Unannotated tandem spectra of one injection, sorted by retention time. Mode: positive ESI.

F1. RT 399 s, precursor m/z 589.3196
129.103 215; 168.101 268; 180.107 666; 181.113 201; 207.105 226; 217.089 192; 223.111 201; 269.139 219; 275.183 208; 299.147 490; 299.178 293; 301.161 483; 305.197 219; 330.101 261; 343.174 212; 344.184 266; 345.194 210; 348.219 195; 377.208 203; 444.225 251; 464.156 212; 464.234 393; 465.234 244; 466.161 311; 466.245 999; 467.245 235; 468.248 197; 587.316 282

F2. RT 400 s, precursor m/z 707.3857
126.095 37; 168.103 35; 180.106 118; 290.111 97; 292.123 53; 397.185 54; 402.193 35; 415.200 50; 420.200 52; 439.197 102; 440.204 42; 455.194 44; 456.202 45; 457.212 188; 470.273 83; 522.272 40; 546.282 38; 564.288 101; 565.285 73; 568.280 38; 580.283 86; 582.298 318; 583.303 128; 584.305 48; 595.366 85; 689.370 79; 705.375 51; 707.386 999

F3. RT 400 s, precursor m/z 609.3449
126.094 87; 148.082 82; 150.095 151; 166.091 180; 168.107 395; 180.107 999; 181.110 88; 194.085 115; 275.183 84; 287.147 138; 293.194 200; 301.164 771; 302.167 180; 303.180 98; 305.159 156; 305.191 99; 317.158 209; 331.177 144; 332.175 80; 343.179 263; 344.180 89; 347.172 82; 361.185 105; 468.264 185; 484.259 663; 485.258 250; 486.271 198; 609.348 114

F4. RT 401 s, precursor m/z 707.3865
126.095 31; 150.096 42; 180.107 73; 290.111 144; 293.198 32; 344.182 33; 379.174 33; 397.187 59; 421.191 37; 439.199 158; 440.202 50; 457.209 170; 458.211 45; 470.277 43; 504.261 35; 522.273 85; 546.274 43; 564.286 164; 565.290 42; 568.283 43; 580.280 37; 582.298 433; 583.301 127; 584.303 54; 595.367 67; 689.377 85; 705.367 38; 707.385 999

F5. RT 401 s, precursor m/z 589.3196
137.101 193; 148.080 166; 166.086 170; 168.106 265; 180.107 803; 213.101 167; 297.156 225; 299.147 312; 299.178 238; 301.161 442; 330.113 204; 343.172 240; 344.178 257; 347.177 161; 373.191 167; 389.120 170; 400.682 167; 421.245 162; 446.187 161; 447.222 174; 448.201 174; 464.153 228; 464.228 344; 466.250 999; 467.242 346; 573.353 177; 587.335 225; 589.317 222

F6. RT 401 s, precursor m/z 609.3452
126.095 140; 150.094 274; 166.090 110; 168.107 398; 180.107 999; 181.111 152; 259.151 84; 275.184 194; 287.149 179; 293.192 110; 301.163 781; 302.169 191; 303.201 113; 305.157 204; 305.191 126; 315.063 120; 317.158 248; 331.177 165; 343.175 419; 344.177 121; 361.186 215; 362.183 79; 468.260 205; 469.266 76; 484.259 810; 485.262 148; 486.274 244; 609.351 119

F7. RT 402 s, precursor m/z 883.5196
125.062 143; 150.097 143; 155.073 360; 168.104 191; 180.105 433; 199.109 233; 213.115 143; 288.129 127; 299.152 133; 316.212 249; 343.174 158; 368.197 188; 447.296 134; 456.185 136; 459.273 154; 465.236 131; 466.249 270; 467.242 190; 468.260 347; 591.336 359; 593.349 441; 595.357 188; 758.430 379; 759.426 243; 760.449 315; 880.510 139; 881.492 397; 883.517 999

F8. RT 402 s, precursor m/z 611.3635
136.113 71; 150.094 117; 166.089 87; 168.106 237; 180.107 999; 181.110 100; 275.183 72; 287.147 81; 293.192 155; 294.199 111; 301.160 204; 303.204 184; 305.159 126; 305.193 66; 317.155 182; 331.173 66; 343.175 192; 345.152 153; 361.189 64; 362.181 61; 426.252 59; 468.259 112; 469.266 59; 484.255 399; 485.256 96; 486.271 271; 487.277 88; 609.347 116

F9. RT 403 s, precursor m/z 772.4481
109.028 143; 136.076 120; 148.061 114; 155.072 253; 168.105 359; 174.093 113; 180.106 385; 275.185 169; 286.159 153; 293.195 146; 305.193 100; 316.216 114; 343.172 108; 345.180 121; 357.185 239; 358.207 106; 368.207 146; 420.235 106; 421.130 122; 478.243 121; 479.249 102; 482.282 131; 597.250 105; 619.274 149; 647.367 418; 648.374 126; 649.375 150; 772.451 999

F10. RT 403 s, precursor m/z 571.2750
138.097 236; 147.117 200; 150.096 219; 155.075 553; 161.136 248; 167.081 215; 168.100 317; 180.105 999; 181.108 200; 188.156 202; 265.156 240; 281.168 225; 291.177 223; 299.143 292; 312.095 284; 315.181 259; 353.288 202; 382.290 200; 416.221 206; 428.328 248; 429.330 211; 437.190 234; 488.349 213; 490.375 271; 508.288 313; 554.240 234; 569.293 200; 569.335 344

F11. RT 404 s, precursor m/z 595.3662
124.077 37; 126.094 66; 166.090 56; 168.107 45; 178.088 48; 180.105 698; 181.109 147; 182.089 34; 285.169 44; 299.149 36; 301.163 290; 302.165 81; 303.178 286; 304.183 59; 305.193 81; 343.172 77; 344.181 149; 345.191 538; 346.194 115; 430.280 45; 468.263 76; 469.259 37; 470.277 999; 471.280 222; 472.285 62; 533.325 68; 593.351 377; 595.364 671

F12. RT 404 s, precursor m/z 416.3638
105.072 15; 107.089 14; 109.106 18; 114.096 18; 119.089 15; 124.115 21; 126.131 21; 133.104 22; 135.121 18; 145.105 19; 147.121 42; 159.121 49; 161.136 198; 162.140 31; 173.135 20; 185.134 15; 187.150 15; 230.127 22; 255.217 170; 256.219 21; 273.228 232; 274.233 48; 275.235 18; 398.351 222; 398.416 15; 399.355 62; 400.359 17; 416.364 999

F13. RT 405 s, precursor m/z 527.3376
109.066 84; 119.091 116; 150.096 87; 163.151 89; 165.099 85; 166.091 117; 168.104 90; 179.073 88; 180.106 221; 190.091 93; 219.149 111; 220.169 84; 239.095 90; 315.181 87; 328.210 93; 342.226 999; 343.232 284; 344.239 89; 370.214 94; 384.239 377; 385.236 121; 388.229 145; 402.249 269; 467.312 154; 468.319 115; 525.281 92; 525.324 85; 527.332 157

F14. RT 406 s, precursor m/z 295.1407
103.057 129; 104.061 30; 107.052 818; 108.055 104; 119.089 31; 121.068 999; 122.072 75; 133.068 54; 145.068 131; 147.085 271; 148.088 32; 149.063 253; 150.071 34; 165.074 31; 171.084 72; 173.063 185; 187.083 118; 188.083 84; 295.141 48

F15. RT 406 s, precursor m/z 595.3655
126.093 42; 166.089 92; 168.106 53; 179.122 52; 180.106 999; 181.109 71; 283.149 33; 301.161 204; 303.178 351; 304.180 58; 305.194 88; 306.197 43; 343.172 49; 344.178 110; 345.190 414; 346.191 117; 468.265 104; 469.274 40; 470.276 852; 471.280 202; 472.289 50; 533.317 42; 593.349 142; 595.365 452

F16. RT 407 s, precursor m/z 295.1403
90.887 36; 91.057 49; 93.072 63; 103.058 118; 107.052 677; 111.087 32; 121.068 999; 121.103 48; 122.070 71; 131.056 50; 132.063 52; 133.065 61; 133.103 41; 145.068 102; 147.083 217; 149.064 259; 150.100 41; 155.065 44; 168.104 84; 171.086 46; 173.064 77; 173.092 46; 187.077 79; 213.095 31; 217.147 40; 218.059 48; 233.080 55; 277.125 34

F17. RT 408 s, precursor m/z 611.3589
126.095 126; 150.093 312; 166.090 352; 168.106 696; 180.106 999; 181.109 94; 194.124 95; 275.181 177; 293.195 355; 294.198 158; 301.164 186; 303.178 174; 305.195 171; 312.141 136; 317.089 104; 317.188 102; 343.174 421; 344.177 249; 347.170 104; 361.183 145; 465.241 98; 468.260 282; 469.259 101; 470.279 113; 484.256 197; 486.274 443; 487.278 99; 595.361 136

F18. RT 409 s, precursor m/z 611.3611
125.072 82; 126.097 112; 148.080 85; 150.096 211; 166.093 112; 168.106 534; 180.107 999; 194.118 87; 275.185 248; 287.147 83; 287.181 72; 293.194 360; 294.196 122; 301.166 257; 302.168 80; 303.180 211; 303.206 252; 304.186 107; 305.194 136; 343.178 155; 344.175 83; 361.187 154; 430.287 115; 466.234 74; 468.263 178; 486.272 114; 487.277 82; 609.381 74

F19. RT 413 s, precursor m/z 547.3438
255.157 478; 256.159 115; 271.150 56; 362.232 74; 404.242 33; 422.257 999; 423.259 329; 424.263 54; 547.344 143

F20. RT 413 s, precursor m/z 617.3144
130.065 218; 137.068 237; 147.120 222; 149.059 210; 155.075 410; 166.091 209; 168.070 207; 168.104 628; 180.105 999; 181.111 207; 194.086 222; 202.094 235; 217.070 205; 237.143 226; 239.115 230; 271.153 195; 286.168 230; 289.162 280; 304.183 190; 312.144 222; 312.166 237; 323.150 417; 323.195 234; 329.161 212; 432.231 266; 601.250 224; 602.302 195; 615.261 193

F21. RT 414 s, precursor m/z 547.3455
180.107 32; 255.156 542; 256.160 97; 362.233 77; 422.256 999; 423.260 279; 424.261 46; 547.344 192

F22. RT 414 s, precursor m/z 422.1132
130.068 82; 166.089 40; 180.107 50; 258.038 202; 260.037 67; 286.035 999; 287.036 165; 288.032 295; 289.034 76; 295.153 137; 296.158 57; 318.060 224; 320.061 51; 376.067 32; 422.109 45

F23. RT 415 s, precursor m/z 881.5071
141.061 47; 155.075 133; 180.107 75; 293.196 56; 295.142 53; 297.134 60; 304.114 45; 305.193 61; 315.181 45; 343.174 66; 389.201 42; 429.261 44; 464.232 999; 465.234 290; 466.240 86; 502.210 48; 587.306 53; 589.318 586; 590.324 181; 591.328 79; 593.344 88; 595.362 62; 754.403 100; 756.424 131; 757.414 78; 879.376 49; 879.490 54; 881.506 260

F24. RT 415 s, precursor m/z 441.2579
95.088 357; 108.083 543; 111.084 323; 126.097 521; 141.064 314; 146.116 405; 149.102 390; 150.095 637; 153.098 436; 155.076 334; 159.118 707; 167.098 603; 168.107 730; 173.103 360; 180.106 756; 181.108 546; 187.129 323; 199.153 340; 203.185 314; 237.146 459; 243.133 325; 263.088 558; 264.106 337; 273.186 374; 297.132 999; 315.186 325; 325.165 323; 439.330 317

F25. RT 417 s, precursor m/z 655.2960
126.096 14; 134.098 8; 161.101 8; 166.091 16; 168.107 23; 180.106 43; 210.118 10; 222.127 9; 227.110 10; 234.116 8; 236.134 13; 237.130 11; 289.156 8; 293.197 8; 299.147 9; 305.191 8; 317.195 8; 339.208 8; 384.145 9; 470.269 8; 523.257 8; 537.273 10; 582.265 11; 595.271 10; 595.303 8; 596.280 38; 597.299 19; 655.295 999

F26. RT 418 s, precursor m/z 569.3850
122.103 63; 126.097 85; 147.119 72; 149.142 78; 150.094 61; 155.073 136; 165.093 98; 180.106 999; 181.111 152; 201.077 72; 209.124 58; 212.084 110; 216.108 76; 236.042 65; 245.156 63; 253.125 60; 253.160 59; 258.150 71; 263.169 61; 273.120 65; 283.149 61; 290.100 83; 299.142 59; 301.160 88; 305.191 83; 317.196 72; 472.342 68; 567.384 61

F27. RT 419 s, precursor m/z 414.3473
101.062 88; 107.090 127; 118.088 190; 126.130 108; 134.099 85; 135.123 90; 147.121 118; 157.110 104; 161.137 203; 162.139 99; 175.114 88; 180.107 145; 184.118 109; 187.158 97; 200.162 92; 209.150 86; 211.154 79; 218.157 109; 245.142 102; 253.201 108; 254.208 91; 255.215 119; 264.166 111; 271.214 241; 273.229 81; 396.335 187; 398.350 114; 414.347 999

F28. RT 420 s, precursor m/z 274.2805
87.992 13; 102.094 78; 103.060 14; 105.072 14; 106.090 64; 135.049 17; 141.031 13; 147.119 23; 150.088 16; 152.072 15; 153.031 13; 157.024 13; 171.082 13; 174.999 18; 186.092 13; 191.775 14; 211.083 14; 212.003 13; 212.040 13; 212.246 31; 215.105 14; 230.257 60; 231.254 17; 231.265 16; 255.149 16; 256.269 206; 257.274 36; 274.282 999

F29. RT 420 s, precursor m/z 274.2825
58.951 13; 80.090 14; 102.095 88; 106.088 78; 125.009 14; 130.084 12; 149.106 14; 161.090 12; 165.002 25; 165.057 19; 185.144 16; 189.068 13; 193.107 13; 194.136 14; 198.064 13; 198.131 14; 205.188 12; 212.244 29; 213.245 20; 228.244 17; 230.253 82; 245.225 13; 252.099 15; 255.122 13; 256.270 241; 257.110 13; 257.278 24; 274.281 999

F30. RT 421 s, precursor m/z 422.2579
108.084 70; 130.069 999; 131.073 98; 150.095 34; 168.107 393; 169.109 62; 180.107 314; 181.111 39; 293.195 92

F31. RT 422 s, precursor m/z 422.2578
108.084 58; 130.069 999; 131.073 103; 150.095 35; 168.107 432; 169.110 48; 180.107 302; 181.110 34; 293.194 79

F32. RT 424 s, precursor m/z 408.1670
105.076 80; 117.069 51; 119.086 48; 130.066 55; 155.077 63; 157.105 50; 175.147 56; 180.084 58; 185.138 72; 199.154 53; 207.101 64; 235.090 86; 246.146 54; 255.219 70; 256.226 52; 263.088 999; 264.091 170; 265.091 51; 270.143 49; 281.100 293; 282.103 72; 282.164 58; 291.085 121; 309.094 216; 352.244 50; 362.154 61; 392.291 51; 406.280 51

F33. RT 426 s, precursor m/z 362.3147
91.059 301; 92.062 74; 121.068 44; 131.089 74; 133.052 45; 138.938 44; 139.078 47; 143.092 49; 147.120 77; 150.093 53; 155.079 57; 157.991 44; 159.120 86; 161.140 46; 179.106 54; 180.103 63; 203.148 47; 211.089 49; 251.121 81; 255.185 58; 270.251 951; 271.254 264; 281.239 62; 299.250 58; 309.250 58; 312.151 60; 324.850 48; 362.314 999

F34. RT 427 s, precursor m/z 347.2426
130.068 199; 136.066 108; 146.063 102; 147.060 66; 149.075 531; 150.059 73; 158.065 148; 159.070 209; 161.076 127; 172.080 73; 174.059 91; 175.091 699; 176.095 80; 186.096 68; 192.071 246; 209.096 63; 218.088 390; 219.088 94; 221.097 439; 230.197 109; 244.212 124; 270.191 124; 287.219 288; 288.221 58; 304.234 62; 329.231 63; 330.215 145; 347.242 999

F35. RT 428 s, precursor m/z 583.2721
121.104 116; 134.063 110; 150.131 122; 155.075 336; 166.093 126; 167.098 110; 168.106 241; 180.104 485; 181.107 124; 190.061 120; 203.105 112; 212.132 130; 247.137 134; 249.191 213; 271.115 150; 275.174 110; 291.180 105; 293.216 103; 297.131 999; 298.136 222; 299.148 281; 438.145 110; 445.180 124; 460.215 141; 464.203 106; 581.289 116; 581.366 106; 583.271 834

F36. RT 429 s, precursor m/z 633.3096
120.084 126; 126.096 118; 155.074 118; 166.093 166; 180.106 435; 187.105 134; 196.069 121; 255.154 157; 275.150 138; 283.111 118; 285.168 999; 286.170 254; 299.149 444; 301.165 219; 311.148 603; 312.151 159; 315.175 153; 347.168 145; 419.247 156; 420.239 247; 421.235 145; 446.216 729; 447.223 237; 448.225 189; 464.230 753; 466.245 149; 510.153 256; 615.298 137

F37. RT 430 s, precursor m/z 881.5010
136.077 46; 155.075 97; 173.088 43; 180.105 110; 185.087 65; 213.123 58; 217.145 50; 297.130 108; 303.179 68; 319.201 39; 335.210 39; 351.102 41; 370.216 40; 419.220 40; 420.241 45; 433.354 41; 464.231 953; 465.236 529; 466.238 85; 482.192 40; 561.278 77; 589.320 999; 590.320 291; 591.325 52; 593.358 48; 756.414 114; 757.419 46; 881.507 337

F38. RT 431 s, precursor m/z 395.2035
95.053 201; 105.074 152; 107.051 234; 123.051 148; 132.089 228; 133.066 174; 135.122 199; 138.101 146; 146.101 191; 155.074 999; 168.106 248; 171.119 176; 173.090 215; 180.108 174; 199.013 148; 209.138 152; 216.172 154; 219.120 164; 229.136 205; 242.152 162; 249.073 273; 267.090 316; 271.124 201; 272.135 230; 294.084 148; 305.191 183; 311.165 207; 393.243 341

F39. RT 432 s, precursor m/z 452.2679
130.068 115; 132.085 59; 160.080 999; 161.083 131; 168.106 132; 180.107 105

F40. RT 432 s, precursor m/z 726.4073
150.095 222; 151.115 148; 165.062 135; 168.102 190; 173.082 134; 180.107 674; 181.104 135; 289.166 195; 299.058 167; 299.149 135; 305.191 152; 343.168 179; 344.182 340; 416.205 193; 417.212 188; 431.288 163; 455.370 143; 458.228 156; 470.275 200; 523.271 139; 541.298 457; 542.312 187; 583.304 302; 599.304 212; 600.300 160; 601.317 360; 666.385 230; 726.406 999

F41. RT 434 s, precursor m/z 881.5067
97.072 145; 120.084 109; 155.075 190; 168.106 206; 173.083 109; 180.107 426; 199.098 160; 254.156 100; 278.125 113; 294.180 123; 297.127 161; 297.164 107; 305.195 172; 344.165 119; 420.236 136; 464.229 999; 465.241 320; 469.270 208; 470.279 110; 582.245 105; 589.317 608; 590.317 281; 591.334 194; 593.297 98; 593.350 153; 756.412 108; 865.483 110; 881.506 248

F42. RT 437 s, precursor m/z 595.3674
122.068 64; 126.093 73; 136.118 65; 166.092 76; 180.107 999; 181.109 81; 189.131 42; 205.085 50; 259.187 83; 299.183 68; 301.163 180; 302.161 65; 303.178 87; 304.178 57; 305.199 105; 323.159 46; 344.181 126; 345.191 363; 346.193 51; 347.170 77; 383.139 49; 467.277 43; 468.256 55; 470.279 490; 471.287 174; 519.213 48; 593.360 89; 595.366 363

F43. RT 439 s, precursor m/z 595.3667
126.096 53; 136.117 87; 166.092 30; 180.107 999; 181.111 107; 299.185 33; 300.187 31; 301.166 31; 303.178 252; 304.180 39; 305.196 85; 343.173 59; 344.183 52; 345.193 243; 426.288 100; 468.262 39; 470.279 226; 471.281 87; 472.281 38; 595.368 172

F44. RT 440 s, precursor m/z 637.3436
168.107 60; 180.107 240; 202.088 36; 315.177 75; 341.195 31; 344.181 33; 345.155 999; 346.158 310

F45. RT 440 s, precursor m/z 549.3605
126.097 30; 134.101 184; 150.093 42; 180.107 999; 181.110 149; 255.159 37; 257.172 443; 258.174 65; 299.182 46; 300.191 74; 305.203 32; 422.258 37; 424.279 60; 426.287 32; 546.373 44; 547.373 77

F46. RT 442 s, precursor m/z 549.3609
108.086 109; 134.097 172; 137.061 115; 145.103 104; 150.095 232; 156.091 127; 163.119 99; 173.145 133; 180.107 999; 245.146 107; 251.082 117; 255.162 199; 256.148 105; 257.174 471; 258.177 116; 259.167 107; 270.178 114; 299.185 192; 300.191 370; 301.201 229; 381.288 109; 409.211 108; 422.260 212; 423.259 125; 424.269 140; 427.292 101; 546.376 124; 547.368 424

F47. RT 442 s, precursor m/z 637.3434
120.071 62; 137.065 86; 155.076 113; 175.122 104; 180.107 378; 181.112 90; 183.104 78; 266.100 113; 285.177 62; 293.186 110; 301.163 101; 303.182 99; 315.180 120; 316.181 90; 341.198 83; 342.195 92; 343.172 70; 344.182 68; 345.154 999; 346.156 494; 347.168 62; 493.186 62; 508.305 62; 510.151 62; 510.248 66; 526.681 62; 635.380 85; 635.420 81

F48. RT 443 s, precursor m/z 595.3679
180.107 999; 181.110 110; 303.180 250; 304.183 50; 305.193 33; 345.192 42; 470.280 83

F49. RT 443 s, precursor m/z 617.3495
146.060 85; 148.080 157; 155.074 41; 168.107 73; 180.107 166; 190.085 39; 198.065 50; 202.089 881; 203.095 128; 281.174 43; 299.153 43; 311.147 39; 313.161 999; 314.164 164; 315.178 362; 316.181 165; 325.162 569; 326.163 131; 327.176 119; 329.105 70; 344.183 33; 492.260 67; 493.269 31; 494.165 31; 615.356 32; 615.424 34; 617.351 270

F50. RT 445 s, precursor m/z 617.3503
120.084 32; 126.097 37; 146.065 63; 147.069 57; 148.078 127; 168.107 58; 180.105 151; 188.074 33; 202.089 731; 203.093 103; 275.180 35; 281.171 65; 282.171 34; 293.196 50; 303.178 36; 313.162 999; 314.165 183; 315.176 612; 316.181 90; 325.162 381; 325.208 32; 326.171 87; 327.177 132; 328.180 48; 492.251 67; 493.270 39; 494.169 49; 617.350 350

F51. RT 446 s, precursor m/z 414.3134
105.071 569; 108.081 593; 109.103 999; 119.090 526; 132.083 583; 147.118 574; 149.134 550; 150.095 583; 168.113 492; 171.121 545; 173.138 454; 175.154 526; 189.136 588; 197.138 707; 200.126 488; 209.143 488; 211.084 535; 211.153 789; 212.158 488; 231.161 540; 253.203 808; 271.215 583; 273.219 468; 295.085 507; 300.191 516; 381.323 468; 397.316 679; 412.148 473

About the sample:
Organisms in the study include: Homo sapiens, Rattus norvegicus
Acquired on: maXis
Preparation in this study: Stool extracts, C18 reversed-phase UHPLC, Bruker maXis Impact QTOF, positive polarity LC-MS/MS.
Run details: material: stool; method: C18 RP-UHPLC, positive mode, Bruker maXis Impact
Project: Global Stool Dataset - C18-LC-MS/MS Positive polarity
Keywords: Stool
